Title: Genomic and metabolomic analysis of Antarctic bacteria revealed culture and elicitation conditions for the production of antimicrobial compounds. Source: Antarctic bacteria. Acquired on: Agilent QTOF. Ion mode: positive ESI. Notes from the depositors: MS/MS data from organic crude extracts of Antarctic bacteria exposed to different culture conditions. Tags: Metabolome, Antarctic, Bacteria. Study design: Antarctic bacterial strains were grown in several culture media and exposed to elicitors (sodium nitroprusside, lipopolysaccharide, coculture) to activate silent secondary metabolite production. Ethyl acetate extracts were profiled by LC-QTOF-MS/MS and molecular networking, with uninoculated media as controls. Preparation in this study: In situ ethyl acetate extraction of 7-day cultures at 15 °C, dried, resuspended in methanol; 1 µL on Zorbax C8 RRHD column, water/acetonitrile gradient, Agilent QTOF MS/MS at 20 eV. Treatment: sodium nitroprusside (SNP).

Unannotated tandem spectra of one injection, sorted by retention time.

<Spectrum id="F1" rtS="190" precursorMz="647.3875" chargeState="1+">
<ms2>
<p mass="95.081" height="13"/>
<p mass="112.084" height="7"/>
<p mass="123.041" height="7"/>
<p mass="177.082" height="4"/>
<p mass="263.196" height="4"/>
<p mass="273.082" height="4"/>
<p mass="277.142" height="4"/>
<p mass="280.134" height="4"/>
<p mass="313.272" height="7"/>
<p mass="391.220" height="3"/>
<p mass="395.328" height="2"/>
<p mass="417.303" height="3"/>
<p mass="445.363" height="2"/>
<p mass="447.339" height="4"/>
<p mass="505.401" height="5"/>
<p mass="545.535" height="5"/>
<p mass="629.443" height="5"/>
<p mass="647.391" height="100"/>
</ms2>
</Spectrum>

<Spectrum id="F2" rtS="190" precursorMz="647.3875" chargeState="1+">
<ms2>
<p mass="69.070" height="36"/>
<p mass="113.098" height="45"/>
<p mass="124.010" height="100"/>
<p mass="139.072" height="24"/>
<p mass="155.108" height="28"/>
<p mass="159.120" height="25"/>
<p mass="165.160" height="36"/>
<p mass="193.082" height="31"/>
<p mass="203.062" height="35"/>
<p mass="211.123" height="20"/>
<p mass="229.042" height="32"/>
<p mass="305.178" height="47"/>
<p mass="307.065" height="36"/>
<p mass="315.152" height="40"/>
<p mass="345.272" height="25"/>
<p mass="445.333" height="22"/>
<p mass="453.271" height="66"/>
<p mass="475.406" height="24"/>
</ms2>
</Spectrum>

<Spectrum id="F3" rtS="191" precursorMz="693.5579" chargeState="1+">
<ms2>
<p mass="58.063" height="3"/>
<p mass="59.059" height="9"/>
<p mass="148.076" height="4"/>
<p mass="341.017" height="4"/>
<p mass="353.227" height="3"/>
<p mass="385.313" height="4"/>
<p mass="411.228" height="2"/>
<p mass="435.241" height="4"/>
<p mass="436.230" height="5"/>
<p mass="437.249" height="2"/>
<p mass="447.386" height="3"/>
<p mass="475.398" height="2"/>
<p mass="584.204" height="2"/>
<p mass="664.397" height="2"/>
<p mass="671.731" height="12"/>
<p mass="671.844" height="2"/>
<p mass="677.574" height="2"/>
<p mass="693.563" height="100"/>
</ms2>
</Spectrum>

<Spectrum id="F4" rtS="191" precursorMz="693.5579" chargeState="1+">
<ms2>
<p mass="59.061" height="26"/>
<p mass="119.084" height="7"/>
<p mass="169.090" height="4"/>
<p mass="204.134" height="7"/>
<p mass="209.190" height="4"/>
<p mass="228.196" height="4"/>
<p mass="249.149" height="3"/>
<p mass="278.016" height="4"/>
<p mass="357.056" height="4"/>
<p mass="357.169" height="6"/>
<p mass="423.292" height="4"/>
<p mass="436.251" height="6"/>
<p mass="437.236" height="6"/>
<p mass="465.401" height="4"/>
<p mass="491.456" height="6"/>
<p mass="654.445" height="3"/>
<p mass="679.559" height="4"/>
<p mass="693.558" height="100"/>
</ms2>
</Spectrum>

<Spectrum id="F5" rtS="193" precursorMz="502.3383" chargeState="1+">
<ms2>
<p mass="149.132" height="22"/>
<p mass="165.160" height="4"/>
<p mass="253.213" height="31"/>
<p mass="385.305" height="17"/>
<p mass="386.298" height="8"/>
<p mass="400.979" height="4"/>
<p mass="434.354" height="6"/>
<p mass="450.118" height="5"/>
<p mass="502.335" height="100"/>
</ms2>
</Spectrum>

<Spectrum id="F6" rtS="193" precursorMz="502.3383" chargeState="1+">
<ms2>
<p mass="69.066" height="95"/>
<p mass="83.052" height="28"/>
<p mass="85.103" height="24"/>
<p mass="95.083" height="29"/>
<p mass="97.097" height="36"/>
<p mass="111.117" height="34"/>
<p mass="125.100" height="38"/>
<p mass="147.061" height="50"/>
<p mass="148.063" height="27"/>
<p mass="149.100" height="49"/>
<p mass="153.128" height="58"/>
<p mass="240.104" height="96"/>
<p mass="255.285" height="18"/>
<p mass="278.093" height="73"/>
<p mass="281.042" height="54"/>
<p mass="334.152" height="100"/>
<p mass="335.157" height="75"/>
<p mass="358.708" height="36"/>
</ms2>
</Spectrum>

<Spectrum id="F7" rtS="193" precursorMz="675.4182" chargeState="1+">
<ms2>
<p mass="657.539" height="1"/>
<p mass="675.422" height="100"/>
</ms2>
</Spectrum>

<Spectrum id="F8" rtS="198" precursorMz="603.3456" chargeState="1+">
<ms2>
<p mass="57.071" height="4"/>
<p mass="83.089" height="3"/>
<p mass="93.070" height="3"/>
<p mass="99.084" height="8"/>
<p mass="112.120" height="3"/>
<p mass="123.078" height="1"/>
<p mass="183.166" height="4"/>
<p mass="209.162" height="3"/>
<p mass="263.163" height="1"/>
<p mass="338.267" height="1"/>
<p mass="379.269" height="2"/>
<p mass="443.380" height="1"/>
<p mass="502.437" height="1"/>
<p mass="530.423" height="2"/>
<p mass="543.463" height="1"/>
<p mass="551.341" height="2"/>
<p mass="552.510" height="2"/>
<p mass="603.350" height="100"/>
</ms2>
</Spectrum>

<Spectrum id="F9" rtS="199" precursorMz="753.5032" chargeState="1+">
<ms2>
<p mass="269.211" height="1"/>
<p mass="345.203" height="1"/>
<p mass="497.261" height="1"/>
<p mass="511.276" height="2"/>
<p mass="613.476" height="2"/>
<p mass="639.476" height="2"/>
<p mass="737.369" height="1"/>
<p mass="737.605" height="3"/>
<p mass="739.100" height="2"/>
<p mass="750.782" height="1"/>
<p mass="753.510" height="100"/>
</ms2>
</Spectrum>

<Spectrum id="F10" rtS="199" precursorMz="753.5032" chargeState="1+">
<ms2>
<p mass="57.067" height="4"/>
<p mass="99.043" height="4"/>
<p mass="201.018" height="3"/>
<p mass="289.134" height="7"/>
<p mass="313.289" height="2"/>
<p mass="321.238" height="2"/>
<p mass="341.302" height="5"/>
<p mass="395.253" height="2"/>
<p mass="413.323" height="4"/>
<p mass="453.278" height="2"/>
<p mass="490.375" height="2"/>
<p mass="552.439" height="3"/>
<p mass="557.554" height="2"/>
<p mass="625.528" height="3"/>
<p mass="641.465" height="4"/>
<p mass="737.642" height="2"/>
<p mass="739.549" height="2"/>
<p mass="753.513" height="100"/>
</ms2>
</Spectrum>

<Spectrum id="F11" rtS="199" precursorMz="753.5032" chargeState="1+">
<ms2>
<p mass="123.076" height="29"/>
<p mass="123.115" height="21"/>
<p mass="153.056" height="13"/>
<p mass="289.145" height="14"/>
<p mass="299.252" height="20"/>
<p mass="345.163" height="21"/>
<p mass="413.258" height="14"/>
<p mass="483.284" height="13"/>
<p mass="497.269" height="33"/>
<p mass="498.277" height="11"/>
<p mass="511.286" height="26"/>
<p mass="512.296" height="15"/>
<p mass="577.465" height="20"/>
<p mass="578.481" height="12"/>
<p mass="578.502" height="12"/>
<p mass="653.500" height="11"/>
<p mass="695.577" height="19"/>
<p mass="753.501" height="100"/>
</ms2>
</Spectrum>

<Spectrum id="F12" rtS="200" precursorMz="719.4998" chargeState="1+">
<ms2>
<p mass="177.106" height="1"/>
<p mass="191.103" height="1"/>
<p mass="193.135" height="1"/>
<p mass="338.194" height="1"/>
<p mass="380.165" height="1"/>
<p mass="435.235" height="15"/>
<p mass="436.239" height="3"/>
<p mass="453.257" height="1"/>
<p mass="480.570" height="1"/>
<p mass="524.841" height="1"/>
<p mass="643.093" height="1"/>
<p mass="719.509" height="100"/>
</ms2>
</Spectrum>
